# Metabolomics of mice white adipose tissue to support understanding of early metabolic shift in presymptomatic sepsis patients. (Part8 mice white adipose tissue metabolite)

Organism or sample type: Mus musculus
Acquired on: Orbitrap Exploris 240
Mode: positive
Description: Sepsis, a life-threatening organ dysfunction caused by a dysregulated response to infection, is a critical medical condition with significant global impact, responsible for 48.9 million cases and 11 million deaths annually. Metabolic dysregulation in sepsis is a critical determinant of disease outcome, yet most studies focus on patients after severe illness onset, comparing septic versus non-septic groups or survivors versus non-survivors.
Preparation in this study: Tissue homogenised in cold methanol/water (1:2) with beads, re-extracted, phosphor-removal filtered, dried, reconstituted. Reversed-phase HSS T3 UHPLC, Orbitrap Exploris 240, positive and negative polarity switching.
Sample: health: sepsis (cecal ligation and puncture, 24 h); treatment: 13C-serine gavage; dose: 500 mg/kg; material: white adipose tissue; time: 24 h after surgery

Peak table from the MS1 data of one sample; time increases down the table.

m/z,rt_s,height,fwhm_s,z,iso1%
101.060,409,1.9e5,7,-,-
127.075,409,1.8e5,16,-,-
843.095,409,1.4e5,5,-,-
694.910,409,1.3e5,4,-,-
406.753,409,5.5e5,2,-,-
691.878,409,3.6e5,5,2,71
389.219,410,1.0e6,3,-,-
423.229,410,6.0e5,3,-,-
433.246,410,4.0e5,6,-,-
506.204,410,3.5e5,3,-,-
665.009,410,3.0e5,7,-,-
714.902,411,1.4e6,3,2,86
696.796,411,1.4e6,3,-,-
696.996,411,1.2e6,3,-,-
338.205,411,1.1e6,3,-,-
719.147,411,8.6e5,3,2,51
870.493,411,8.2e5,3,2,60
696.395,411,8.0e5,3,1,59
188.128,411,7.6e5,3,-,-
870.745,411,7.5e5,3,-,-
673.590,411,6.0e5,3,-,-
411.201,411,6.0e5,3,-,-
718.897,411,5.4e5,3,2,122
697.198,411,5.4e5,3,-,-
185.128,411,5.3e5,3,-,-
572.340,411,5.1e5,3,-,-
152.107,411,3.9e5,3,-,-
673.990,411,3.5e5,3,-,-
125.096,411,2.8e5,15,-,-
202.144,411,2.6e5,3,-,-
673.391,411,2.5e5,5,-,-
633.759,411,1.7e5,3,-,-
417.271,411,1.7e5,3,-,-
759.420,411,1.6e5,3,-,-
387.260,411,1.1e6,3,-,-
557.334,411,6.7e5,3,-,-
302.208,411,6.2e5,3,-,-
580.664,411,5.7e5,3,3,86
95.085,411,5.2e5,9,-,-
409.243,411,4.1e5,3,-,-
474.283,411,3.2e5,3,-,-
153.091,411,3.1e5,5,-,-
499.333,411,2.0e5,3,-,-
500.356,412,1.0e6,3,-,-
684.837,412,6.3e5,3,-,-
811.747,412,5.0e5,3,3,143
141.091,412,2.5e5,4,-,-
687.367,412,2.4e5,5,-,-
452.249,412,2.1e5,5,-,-
123.080,412,1.9e5,19,-,-
430.266,412,1.7e5,3,-,-
111.092,412,1.4e5,11,-,-
226.141,413,1.3e6,4,-,-
155.107,413,1.2e6,4,-,-
652.412,413,9.4e5,3,-,-
173.117,413,5.8e5,3,-,-
109.101,413,4.5e5,9,-,-
773.405,413,9.5e5,3,3,119
763.082,414,1.3e6,3,3,116
373.245,414,9.1e5,5,-,-
364.223,414,8.1e5,5,-,-
359.229,414,5.0e5,4,-,-
200.128,415,1.4e6,3,-,-
631.002,415,1.2e6,5,3,119
713.062,415,1.0e6,4,-,-
680.819,415,1.0e6,5,-,-
737.549,415,7.1e5,4,-,-
332.218,415,6.8e5,2,-,-
316.223,415,6.7e5,4,-,-
660.190,415,6.6e5,4,-,-
407.229,415,3.8e5,3,-,-
668.685,415,2.8e5,4,-,-
456.282,415,1.0e6,3,-,-
713.096,415,8.7e5,4,-,-
680.850,415,8.2e5,3,-,-
702.847,415,7.7e5,4,-,-
751.077,415,7.1e5,3,-,-
702.781,415,7.0e5,5,-,-
822.473,415,6.6e5,3,-,-
702.619,415,6.5e5,5,-,-
331.163,415,6.4e5,3,-,-
680.756,415,4.5e5,5,-,-
660.220,415,4.2e5,7,-,-
713.159,415,4.1e5,6,-,-
737.514,415,3.7e5,5,-,-
680.660,415,2.5e5,4,-,-
146.118,416,9.1e5,3,-,-
660.129,416,8.8e5,4,-,-
726.106,416,6.1e5,4,-,-
713.030,416,5.9e5,5,-,-
660.158,416,5.0e5,7,-,-
702.812,416,4.9e5,5,-,-
680.883,416,4.5e5,3,-,-
702.747,417,8.0e5,5,-,-
737.479,417,7.1e5,5,1,65
372.189,417,5.1e5,8,-,-
690.126,417,4.9e5,5,-,-
751.041,417,4.4e5,5,-,-
713.759,417,4.2e5,3,-,-
276.181,417,1.1e6,3,-,-
435.260,417,9.9e5,3,-,-
408.251,417,6.6e5,3,-,-
740.413,417,6.6e5,3,-,-
498.804,417,4.8e5,5,2,68
227.175,418,4.2e5,3,-,-
115.075,418,3.1e5,10,-,-
374.229,418,3.0e5,7,-,-
834.792,419,1.4e6,3,3,146
627.097,419,1.1e6,3,-,-
231.135,419,4.8e5,4,-,-
536.338,419,1.3e6,3,-,-
415.292,419,9.1e5,3,-,-
401.262,419,8.8e5,3,-,-
346.234,419,4.4e5,6,-,-
853.438,419,4.0e5,3,-,-
768.010,419,3.0e5,4,-,-
765.018,420,1.3e6,3,-,-
708.660,420,1.3e6,3,2,128
767.550,420,1.2e6,3,-,-
763.020,420,1.2e6,3,-,-
767.317,420,1.0e6,3,-,-
311.142,420,9.4e5,3,-,-
764.942,420,8.5e5,3,-,-
901.566,420,7.9e5,3,1,86
831.678,420,6.2e5,4,-,-
734.914,420,5.6e5,4,-,-
247.111,420,5.4e5,3,-,-
712.650,420,5.3e5,6,-,-
826.435,420,5.0e5,3,-,-
712.505,420,3.7e5,4,-,-
903.838,420,3.7e5,3,-,-
825.516,420,3.5e5,3,-,-
712.941,420,3.4e5,3,-,-
767.473,421,1.4e6,3,-,-
828.683,421,1.4e6,3,-,-
506.296,421,1.3e6,3,2,42
765.247,421,1.2e6,5,-,-
320.207,421,1.2e6,3,-,-
767.394,421,1.2e6,3,-,-
763.862,421,1.2e6,3,1,53
765.170,421,1.1e6,3,-,-
828.766,421,1.1e6,3,-,-
831.263,421,9.2e5,3,3,102
709.303,421,9.1e5,3,-,-
831.178,421,8.6e5,3,3,80
902.473,421,8.2e5,3,-,-
831.093,421,6.9e5,3,3,159
299.110,421,6.7e5,3,-,-
903.927,421,6.6e5,5,-,-
904.108,421,6.4e5,3,-,-
767.241,421,6.4e5,3,-,-
661.619,421,6.4e5,3,-,-
904.017,421,6.3e5,3,-,-
213.160,421,6.2e5,3,-,-
710.444,421,6.2e5,3,-,-
845.131,421,6.0e5,3,-,-
769.162,421,5.5e5,3,-,-
710.516,421,5.1e5,3,-,-
399.260,421,4.7e5,3,-,-
277.128,421,4.2e5,3,-,-
766.478,421,4.1e5,3,-,-
833.175,421,3.7e5,2,-,-
830.517,421,3.7e5,3,-,-
768.087,421,2.7e5,5,-,-
766.320,421,2.6e5,4,-,-
222.113,421,1.9e5,18,-,-
100.076,421,1.7e5,20,-,-
390.740,421,1.4e6,2,-,-
113.060,421,1.1e6,3,-,-
589.325,421,8.1e5,3,-,-
227.212,421,8.0e5,3,-,-
423.275,421,7.4e5,3,2,47
772.383,421,5.3e5,3,2,73
417.250,421,4.5e5,2,-,-
830.598,421,3.9e5,3,-,-
650.867,421,3.6e5,4,-,-
830.350,421,3.5e5,3,-,-
737.368,421,3.1e5,5,-,-
195.099,421,2.2e5,3,-,-
285.131,422,3.8e5,3,-,-
116.107,422,2.3e5,3,-,-
445.288,423,9.6e5,3,-,-
376.225,423,9.2e5,6,-,-
778.432,423,6.0e5,3,3,108
629.851,423,3.4e5,3,2,85
97.065,423,1.5e5,16,-,-
99.044,423,1.4e5,4,-,-
213.110,423,4.9e5,3,-,-
276.126,423,4.3e5,3,-,-
630.100,423,3.3e5,3,-,-
158.118,423,3.3e5,3,-,-
141.091,423,3.3e5,7,-,-
398.208,423,3.2e5,3,-,-
839.464,423,2.1e5,3,3,103
69.070,423,2.0e5,3,-,-
708.621,424,9.3e5,3,2,122
709.371,424,7.7e5,3,-,-
203.121,424,5.6e5,3,-,-
944.490,424,5.6e5,3,3,142
617.328,424,4.7e5,3,2,54
559.345,424,3.9e5,3,-,-
945.492,424,3.6e5,3,-,-
480.251,424,3.5e5,3,-,-
725.077,424,3.3e5,3,3,159
123.080,424,2.2e5,20,-,-
87.044,424,1.4e5,7,-,-
221.138,424,1.3e5,3,-,-
387.261,425,1.1e6,3,-,-
378.239,425,1.1e6,3,1,21
467.302,425,9.2e5,3,2,41
325.222,425,7.4e5,5,1,16
409.242,425,4.5e5,3,-,-
453.344,425,3.3e5,3,-,-
400.221,425,3.3e5,4,-,-
366.203,425,2.2e5,3,-,-
165.091,425,2.1e5,15,-,-
88.968,425,1.4e5,16,-,-
769.243,425,6.9e5,4,1,60
769.517,425,3.5e5,4,-,-
771.061,425,2.5e5,5,-,-
774.416,425,2.3e5,6,-,-
789.650,425,2.3e5,3,-,-
616.388,425,2.0e5,3,-,-
789.853,425,1.9e5,3,-,-
347.204,425,1.9e5,3,-,-
769.699,425,1.5e5,4,-,-
605.363,426,9.9e5,3,-,-
770.608,426,9.6e5,3,-,-
540.304,426,9.5e5,3,2,65
770.700,426,8.1e5,3,-,-
489.315,426,7.8e5,3,2,45
770.427,426,7.1e5,4,-,-
605.112,426,6.8e5,3,2,100
770.335,426,6.8e5,3,1,28
706.475,426,6.0e5,3,-,-
706.308,426,5.8e5,3,-,-
769.061,426,5.7e5,3,-,-
846.066,426,5.7e5,3,-,-
706.224,426,5.3e5,3,3,86
769.335,426,5.1e5,3,-,-
845.965,426,5.0e5,3,-,-
770.790,426,4.9e5,3,-,-
819.050,426,4.2e5,3,-,-
846.168,426,4.0e5,5,1,65
146.118,426,4.0e5,5,-,-
846.265,426,4.0e5,4,1,81
847.467,426,4.0e5,5,-,-
770.880,426,3.8e5,3,-,-
769.426,426,3.7e5,5,-,-
847.368,426,3.7e5,5,-,-
770.973,426,3.5e5,3,-,-
845.864,426,3.5e5,4,2,77
818.946,426,3.4e5,5,-,-
605.864,426,3.4e5,3,-,-
847.567,426,3.2e5,5,-,-
819.148,426,3.1e5,4,-,-
756.421,426,3.0e5,3,2,104
909.941,426,3.0e5,3,-,-
806.482,426,2.7e5,3,3,180
706.724,426,2.7e5,3,-,-
706.642,426,2.7e5,3,-,-
772.429,426,2.6e5,7,-,-
827.434,426,2.6e5,3,-,-
939.962,426,2.5e5,3,-,-
768.971,426,2.3e5,6,-,-
744.771,426,2.3e5,3,-,-
744.954,426,2.1e5,4,-,-
845.765,426,2.1e5,3,-,-
667.031,426,2.1e5,3,-,-
143.107,426,1.9e5,11,-,-
705.307,426,1.9e5,3,-,-
705.056,426,1.8e5,5,-,-
939.849,426,1.7e5,3,-,-
818.742,426,1.7e5,4,-,-
227.175,426,1.7e5,9,-,-
940.073,426,1.6e5,4,-,-
707.060,426,1.5e5,3,-,-
744.409,426,1.4e5,9,-,-
281.184,427,1.2e6,3,-,-
721.424,427,1.1e6,3,3,134
770.517,427,9.6e5,3,-,-
245.138,427,8.0e5,3,-,-
285.131,427,7.8e5,3,-,-
706.391,427,7.6e5,3,-,-
663.383,427,6.9e5,3,2,82
449.276,427,6.7e5,3,-,-
656.373,427,6.3e5,3,-,-
819.963,427,5.7e5,3,-,-
88.022,427,4.8e5,3,-,-
263.149,427,4.1e5,3,-,-
824.964,427,3.8e5,3,-,-
86.096,427,3.8e5,5,-,-
772.605,427,3.6e5,2,-,-
670.381,427,3.1e5,3,-,-
656.574,427,2.9e5,3,-,-
705.224,427,2.7e5,3,-,-
939.739,427,2.6e5,3,-,-
824.711,427,2.5e5,3,-,-
744.590,427,2.3e5,3,-,-
846.467,427,2.1e5,5,-,-
775.862,427,2.0e5,3,-,-
847.770,427,1.9e5,3,-,-
818.846,427,1.8e5,3,-,-
709.892,427,1.5e5,3,-,-
153.091,427,1.5e5,17,-,-
174.128,427,1.3e5,15,-,-
511.328,427,6.7e5,3,2,65
656.173,427,5.9e5,3,-,-
820.212,427,4.5e5,3,-,-
629.370,427,4.0e5,3,-,-
705.138,427,2.3e5,5,-,-
708.468,427,2.0e5,3,-,-
533.341,428,7.5e5,3,2,58
698.907,428,6.0e5,3,2,97
466.274,428,5.4e5,3,-,-
852.694,428,4.1e5,3,-,-
666.340,428,3.7e5,3,-,-
184.133,428,3.3e5,3,-,-
777.418,428,2.9e5,3,-,-
852.440,428,2.4e5,3,2,139
306.155,428,2.1e5,6,-,-
847.668,428,1.9e5,5,-,-
229.143,429,7.3e5,3,-,-
821.458,429,7.1e5,3,-,-
219.138,429,7.0e5,3,-,-
301.162,429,5.4e5,3,-,-
846.420,429,4.1e5,3,-,-
485.768,429,4.1e5,3,-,-
335.134,429,3.8e5,3,-,-
332.197,429,3.7e5,3,-,-
687.395,429,3.3e5,3,-,-
737.141,429,3.1e5,3,-,-
564.281,429,3.1e5,3,3,121
831.462,429,2.6e5,3,1,61
832.130,429,2.6e5,3,-,-
269.136,429,2.2e5,6,-,-
157.086,429,1.8e5,3,-,-
187.126,429,1.7e5,17,-,-
229.227,429,1.0e6,3,-,-
555.354,429,8.0e5,3,-,-
807.453,429,6.1e5,3,-,-
807.203,429,5.6e5,3,-,-
241.141,429,5.5e5,3,-,-
821.206,429,5.4e5,3,2,108
373.090,429,3.8e5,3,-,-
128.107,429,2.8e5,3,-,-
366.176,429,2.5e5,3,-,-
826.949,429,1.7e5,6,-,-
119.086,429,1.5e5,3,-,-
839.115,429,1.3e5,3,-,-
169.122,430,9.4e5,5,-,-
168.138,430,9.3e5,5,-,-
819.063,430,7.5e5,3,-,-
819.265,430,7.0e5,3,-,-
577.367,430,6.4e5,3,2,55
81.070,430,6.1e5,5,-,-
374.229,430,5.8e5,3,-,-
819.467,430,5.3e5,3,-,-
113.096,430,4.3e5,5,-,-
697.900,430,3.9e5,3,-,-
794.695,430,3.2e5,3,-,-
698.150,430,3.2e5,3,-,-
380.252,430,3.1e5,6,-,-
186.149,430,2.7e5,5,-,-
137.096,430,2.7e5,5,-,-
839.870,430,2.3e5,3,-,-
358.270,431,8.1e5,7,1,22
321.131,431,7.0e5,3,-,-
514.360,431,4.8e5,3,-,-
544.314,431,4.5e5,4,1,30
109.101,431,4.5e5,15,-,-
823.088,431,4.4e5,2,-,-
664.857,431,4.2e5,3,2,60
149.023,431,3.5e5,3,-,-
191.104,431,3.3e5,5,-,-
822.918,431,2.8e5,3,3,120
823.419,431,2.5e5,3,-,-
705.649,431,2.5e5,3,-,-
865.477,431,2.5e5,2,-,-
299.149,431,2.3e5,3,-,-
163.075,431,2.0e5,5,-,-
98.096,431,1.5e5,3,-,-
72.081,431,1.4e5,17,-,-
378.239,431,1.0e6,3,-,-
542.811,431,5.9e5,3,-,-
599.380,431,5.1e5,3,-,-
400.221,431,3.7e5,3,-,-
195.099,431,2.9e5,5,-,-
608.866,431,2.9e5,3,-,-
705.792,431,2.8e5,3,-,-
827.456,431,1.9e5,3,-,-
197.117,431,1.3e5,15,-,-
392.255,432,1.3e6,3,1,19
843.221,432,1.2e6,3,-,-
842.971,432,1.1e6,3,2,84
842.720,432,6.4e5,2,-,-
417.250,432,5.5e5,3,-,-
344.254,432,5.4e5,3,-,-
621.394,432,4.9e5,2,-,-
414.236,432,4.0e5,3,-,-
